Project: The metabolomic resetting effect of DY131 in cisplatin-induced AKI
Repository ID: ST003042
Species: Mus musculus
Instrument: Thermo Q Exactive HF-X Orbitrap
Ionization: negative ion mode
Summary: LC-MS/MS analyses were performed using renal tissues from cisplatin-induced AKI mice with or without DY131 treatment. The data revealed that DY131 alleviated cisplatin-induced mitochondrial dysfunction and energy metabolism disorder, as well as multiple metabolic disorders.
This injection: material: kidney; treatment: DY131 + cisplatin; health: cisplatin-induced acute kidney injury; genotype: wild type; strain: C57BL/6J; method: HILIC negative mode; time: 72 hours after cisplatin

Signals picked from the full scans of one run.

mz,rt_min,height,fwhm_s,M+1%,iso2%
115.075,0.70,1.6e5,4,-,-
483.116,0.73,2.4e5,6,-,-
151.060,0.73,1.6e5,6,-,-
377.236,0.73,1.4e5,7,-,-
451.089,0.73,1.3e5,8,-,-
207.050,0.73,1.2e5,5,-,-
397.259,0.74,2.2e5,4,-,-
375.220,0.74,1.9e5,6,-,-
445.259,0.76,9.1e4,7,-,-
373.259,0.77,2.0e5,6,-,-
166.993,0.77,1.9e5,14,-,-
164.985,0.77,1.1e5,4,-,-
103.039,0.77,7.5e4,14,-,-
325.183,0.79,2.4e5,41,-,-
112.050,0.79,2.3e5,10,-,-
476.278,0.79,2.1e5,10,-,-
139.937,0.79,1.7e5,16,-,-
496.246,0.79,1.4e5,9,-,-
354.174,0.79,1.3e5,7,-,-
96.959,0.80,2.0e5,29,-,-
155.960,0.80,1.4e5,19,-,-
135.044,0.80,9.7e4,16,-,-
448.246,0.80,6.8e4,8,-,-
149.985,0.80,6.5e4,10,-,-
185.154,0.82,1.3e5,4,-,-
163.017,0.82,1.2e5,10,-,-
152.985,0.82,1.1e5,4,-,-
136.942,0.83,2.1e5,13,-,-
188.019,0.83,1.6e5,6,-,-
116.034,0.83,9.9e4,13,-,-
195.138,0.83,6.9e4,4,-,-
264.000,0.85,9.4e4,5,-,-
109.941,0.85,7.6e4,38,-,-
220.917,0.85,2.6e4,8,-,-
225.007,0.87,1.6e5,5,-,-
172.024,0.87,1.3e5,8,-,-
179.996,0.87,6.2e4,8,-,-
133.001,0.87,3.4e4,5,-,-
154.013,0.88,2.3e5,5,-,-
213.149,0.88,7.1e4,15,-,-
